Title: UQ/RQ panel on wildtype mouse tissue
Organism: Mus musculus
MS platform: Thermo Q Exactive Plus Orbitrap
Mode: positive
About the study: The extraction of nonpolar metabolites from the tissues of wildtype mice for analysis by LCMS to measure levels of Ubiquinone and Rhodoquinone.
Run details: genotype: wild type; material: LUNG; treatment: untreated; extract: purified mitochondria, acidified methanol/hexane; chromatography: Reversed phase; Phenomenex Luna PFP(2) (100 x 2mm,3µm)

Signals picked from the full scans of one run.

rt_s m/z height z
28 808.585 5.8e4 1
28 715.209 1.0e5 1
28 900.743 8.7e4 1
28 702.268 7.6e4 1
28 752.554 6.2e4 -
29 756.553 7.4e4 1
29 928.773 7.2e4 1
29 834.607 6.2e4 1
29 780.586 6.1e4 1
29 707.221 5.9e4 1
29 792.562 6.8e4 1
39 750.543 6.9e4 -
43 627.536 7.4e4 -
52 796.547 5.2e4 -
53 773.493 1.6e5 1
53 752.517 1.5e5 1
53 796.565 7.3e4 1
53 768.539 6.2e5 1
53 751.515 1.9e5 -
55 708.493 8.7e4 1
56 664.461 1.4e5 1
58 620.438 1.2e5 1
58 776.568 5.6e4 1
62 688.521 1.3e5 1
63 644.495 1.9e5 1
64 634.454 5.2e4 1
65 600.469 1.5e5 1
65 746.571 6.3e4 -
70 658.511 1.0e5 1
72 615.489 6.0e4 -
72 614.485 1.6e5 -
82 716.553 7.7e4 1
85 672.527 1.1e5 1
85 792.559 7.5e4 -
88 628.498 1.4e5 1
122 769.560 6.0e4 -
123 768.556 1.2e5 -
158 806.572 7.1e4 -
158 732.555 4.1e5 1
158 756.552 2.4e5 1
158 619.500 2.2e5 1
158 782.569 1.9e5 1
158 811.597 6.5e4 -
158 706.539 9.8e4 1
158 788.625 9.0e4 -
158 754.538 8.2e4 1
158 784.584 7.8e4 1
158 787.596 6.7e4 -
158 928.774 5.6e4 1
158 808.586 7.9e4 1
158 780.563 6.4e4 1
159 834.606 5.9e4 1
172 756.552 1.1e5 1
234 791.563 6.5e4 -
235 706.538 1.4e5 1
235 675.569 6.1e4 -
235 734.570 2.7e6 1
235 760.585 9.9e5 1
235 758.569 6.4e5 1
235 732.555 6.1e5 1
235 756.552 5.6e5 1
235 782.569 3.6e5 1
235 786.602 3.3e5 1
235 810.601 3.3e5 1
235 762.603 2.1e5 1
235 900.744 1.9e5 1
235 788.624 1.9e5 1
235 784.585 1.7e5 1
235 780.560 1.7e5 1
235 928.775 1.7e5 1
235 808.585 1.6e5 1
235 834.604 1.3e5 1
235 754.541 1.3e5 1
235 806.572 1.3e5 1
235 844.688 1.0e5 1
235 813.682 8.6e4 -
235 815.701 8.5e4 -
235 926.761 8.2e4 1
235 768.559 8.1e4 1
235 954.790 8.0e4 1
235 720.560 8.0e4 1
235 832.585 7.1e4 1
235 870.701 6.8e4 1
235 766.561 6.6e4 -
235 792.572 6.6e4 -
235 746.578 6.4e4 -
235 718.569 5.9e4 -
235 886.763 5.8e4 1
235 794.583 5.3e4 -
238 836.532 6.8e4 -
239 790.557 1.2e5 -
239 702.543 1.0e5 1
239 605.550 5.6e4 1
239 752.560 1.9e5 -
239 776.564 9.0e4 1
239 754.563 5.2e4 -
240 730.574 9.5e4 1
240 778.576 8.1e4 1
242 753.564 9.8e4 -
242 692.413 5.3e4 -
242 724.528 5.5e4 -
244 766.541 7.2e4 1
245 634.456 1.0e5 1
245 628.197 9.0e5 1
245 678.485 1.0e5 1
245 840.540 9.2e4 1
246 812.506 2.7e5 1
246 600.472 7.1e4 -
247 817.461 9.6e4 1
247 644.503 8.2e4 -
247 648.390 9.7e5 1
247 676.419 3.3e5 -
247 602.394 1.6e5 -
247 677.414 1.4e5 -
247 906.559 8.0e4 1
247 878.503 5.8e4 -
248 716.553 9.0e4 -
248 610.624 7.3e4 1
248 658.508 6.8e4 -
248 788.622 6.6e4 -
248 642.374 5.6e4 -
248 621.446 5.4e4 -
249 672.525 1.2e5 1
249 722.507 1.1e5 -
250 870.540 2.2e5 1
250 686.536 8.5e4 -
250 612.506 7.8e4 1
250 723.045 5.2e4 -
250 631.363 3.0e5 -
250 708.494 1.4e5 -
250 934.571 1.2e5 1
250 744.575 6.4e4 1
250 648.983 6.4e4 2
250 751.575 6.0e4 -
250 604.466 5.2e4 -
251 606.473 6.4e4 2
251 694.027 5.2e4 1
252 897.558 2.2e5 -
252 685.395 1.8e5 -
252 997.660 1.4e5 -
252 628.501 1.4e5 -
252 642.513 1.1e5 -
252 700.554 7.3e4 -
252 975.661 5.7e4 -
253 653.343 9.2e4 -
253 619.460 7.7e4 -
253 656.537 6.4e4 -
253 856.520 1.0e5 1
253 648.481 9.2e4 -
253 822.606 6.9e4 2
254 632.395 4.4e6 1
254 615.369 3.2e6 1
254 660.425 1.6e6 -
254 637.347 1.8e5 1
254 603.966 1.1e5 -
254 683.403 1.1e5 -
254 764.562 1.0e5 2
254 736.044 8.4e4 2
254 633.483 7.9e4 -
254 681.486 7.6e4 -
254 707.024 7.1e4 2
254 794.086 6.9e4 2
254 616.466 5.9e4 -
255 702.215 1.1e6 1
255 607.392 9.1e5 1
255 677.500 1.1e5 2
255 653.454 9.7e4 -
255 693.545 6.2e4 -
255 817.472 5.8e4 -
255 735.552 1.1e5 1
256 603.454 1.6e5 1
256 826.692 9.8e4 -
256 793.586 9.0e4 -
256 624.391 6.5e4 -
256 640.548 5.4e4 -
256 632.485 2.2e5 2
256 623.383 9.8e4 -
256 602.430 7.0e4 -
256 880.639 5.2e4 1
257 962.633 1.7e5 1
257 656.517 8.2e4 -
257 727.433 8.1e4 -
258 786.477 3.1e5 -
258 633.491 8.9e4 -
258 657.515 6.8e4 -
258 634.446 6.2e4 -
258 693.443 5.9e4 -
258 682.451 2.8e5 -
259 665.435 9.8e5 -
259 710.489 5.8e5 -
259 683.461 3.5e5 -
259 620.436 2.3e5 -
259 662.008 2.1e5 2
259 608.556 1.0e5 1
259 619.412 1.1e6 -
259 647.422 5.9e5 -
259 641.368 2.4e5 -
259 636.440 2.1e5 -
259 621.427 1.2e5 1
259 639.459 7.7e4 -
259 709.502 6.8e4 -
260 719.548 3.1e5 2
260 690.528 3.0e5 2
260 748.569 2.9e5 2
260 638.566 5.7e4 1
260 643.529 5.3e4 -
261 695.444 1.6e6 -
261 712.470 1.3e6 1
261 741.501 3.9e5 -
261 777.590 2.6e5 2
261 768.521 1.1e5 -
261 611.358 8.8e4 1
261 733.404 7.5e4 -
261 602.443 5.4e4 -
261 625.388 5.3e4 1
261 679.450 9.3e6 1
261 724.506 2.6e6 1
261 697.477 1.8e6 -
261 701.429 1.4e6 -
261 776.233 8.2e5 1
261 718.416 1.4e5 -
261 767.515 1.0e5 -
261 602.432 6.2e4 -
262 806.609 2.1e5 2
262 607.391 7.2e4 -
262 655.494 5.1e4 -
263 605.374 1.6e5 -
263 835.632 1.4e5 2
263 864.651 9.9e4 2
263 629.483 8.2e4 -
263 686.391 5.9e4 1
263 633.505 5.5e4 -
263 615.484 6.6e4 -
265 697.452 8.7e4 -
265 810.677 5.2e4 -
266 663.452 4.3e5 1
266 627.419 1.4e5 1
266 709.509 7.2e4 -
266 652.557 6.5e4 -
266 616.463 5.5e4 -
266 686.401 5.4e4 -
266 894.175 5.2e4 1
266 710.454 5.6e5 1
266 658.517 8.4e4 1
266 766.508 5.7e4 1
267 647.424 5.4e6 1
267 726.485 1.1e6 1
267 694.460 9.1e5 1
267 703.410 6.0e5 1
267 677.430 4.5e5 -
267 623.387 4.4e5 1
267 722.493 2.7e5 1
267 754.512 2.1e5 -
267 612.610 1.2e5 -
267 613.433 8.6e4 -
267 895.724 6.2e4 -
267 715.399 5.2e4 -
267 649.405 3.2e6 1
267 671.383 4.0e5 -
267 666.428 3.7e5 1
267 724.479 1.5e5 -
267 752.507 8.0e4 -
267 614.624 7.4e4 -
267 669.411 6.6e4 -
267 753.499 5.3e4 -
268 725.462 8.8e4 -
269 644.498 6.6e4 -
269 638.579 8.3e4 -
269 657.511 7.9e4 -
269 864.702 7.0e4 -
269 752.651 6.2e4 -
269 636.392 5.6e4 -
270 639.383 5.7e5 1
270 850.253 4.4e5 1
270 816.622 1.9e5 1
270 798.649 1.7e5 1
270 730.558 1.2e5 1
270 860.606 1.2e5 1
270 624.593 1.2e5 -
270 680.608 1.1e5 1
270 802.612 1.0e5 -
270 808.684 8.2e4 -
270 682.620 6.8e4 -
270 726.597 6.2e4 -
270 738.631 5.9e4 -
270 825.671 5.3e4 -
270 722.631 5.2e4 1
271 608.529 8.2e5 1
271 830.636 6.0e5 1
271 888.638 4.1e5 1
271 738.486 3.8e5 -
271 712.470 3.4e5 -
271 721.457 2.5e5 -
271 766.520 2.4e5 -
271 654.567 2.3e5 1
271 672.542 2.2e5 -
271 637.397 1.7e5 -
271 743.441 1.7e5 1
271 804.625 1.6e5 -
271 803.603 1.1e5 -
271 856.652 8.3e4 -
271 809.562 6.3e4 -
271 782.667 5.5e4 -
271 658.542 1.7e6 1
271 684.557 8.3e5 1
271 642.517 6.2e5 -
271 740.500 6.1e5 -
271 768.531 5.6e5 -
271 691.513 5.2e5 -
271 667.530 4.8e5 1
271 613.481 4.0e5 1
271 600.510 3.8e5 -
271 835.585 3.5e5 1
271 717.424 3.4e5 1
271 832.659 2.5e5 1
271 744.569 2.3e5 -
271 695.445 1.9e5 -
271 615.584 1.6e5 -
271 690.509 1.6e5 -
271 784.660 1.6e5 1
271 806.653 1.5e5 -
271 699.581 1.4e5 -
271 677.495 1.3e5 -
271 749.519 1.3e5 -
271 633.516 1.3e5 -
271 766.659 1.2e5 1
271 788.613 9.9e4 -
271 739.477 8.6e4 -
271 829.631 8.6e4 -
271 857.667 8.2e4 -
271 793.672 8.0e4 -
271 817.468 7.9e4 -
271 763.535 7.4e4 -
271 821.565 7.3e4 -
271 959.786 7.0e4 -
271 843.672 6.6e4 -
271 885.692 6.6e4 -
271 915.705 6.1e4 -
271 703.592 5.9e4 -
271 646.540 5.8e4 -
271 629.463 5.6e4 -
271 671.566 5.2e4 -
271 891.664 5.2e4 -
272 617.516 3.8e6 1
272 634.543 2.3e6 1
272 639.497 9.3e5 1
272 603.533 2.9e5 1
272 705.524 2.5e5 -
272 810.700 2.5e5 1
272 734.566 2.4e5 -
272 655.466 2.3e5 -
272 760.586 1.5e5 1
272 895.731 1.3e5 1
272 897.741 1.2e5 -
272 757.627 1.2e5 -
272 869.706 1.1e5 1
272 657.528 1.1e5 -
272 928.779 1.0e5 1
272 921.740 9.8e4 -
272 629.553 8.9e4 -
272 813.642 8.7e4 -
272 843.692 8.5e4 -
272 900.768 8.3e4 -
272 605.550 8.2e4 1
272 701.418 7.4e4 -
272 801.661 7.2e4 -
272 967.724 7.0e4 -
272 920.739 7.0e4 -
272 746.577 6.9e4 -
272 711.573 6.8e4 -
272 868.702 6.7e4 -
272 828.662 6.5e4 -
272 625.520 6.3e4 -
272 927.751 5.8e4 -
272 942.723 5.7e4 -
272 943.717 5.6e4 -
272 909.706 5.6e4 -
272 841.660 5.1e4 -
272 607.393 4.4e6 1
272 624.419 1.4e6 -
272 652.451 1.3e6 1
272 644.486 5.4e5 -
272 681.483 3.9e5 -
272 629.375 3.1e5 -
272 736.533 1.6e5 -
272 706.510 1.2e5 -
272 919.715 1.1e5 1
272 707.486 7.9e4 -
272 743.617 6.6e4 -
272 876.794 6.1e4 1
272 775.578 5.8e4 -
273 686.560 8.5e5 1
273 660.547 8.1e5 1
273 700.575 5.3e5 1
273 715.595 2.7e5 -
273 758.579 2.3e5 -
273 812.511 1.7e5 1
273 937.808 1.6e5 -
273 936.752 1.4e5 -
273 844.661 1.2e5 -
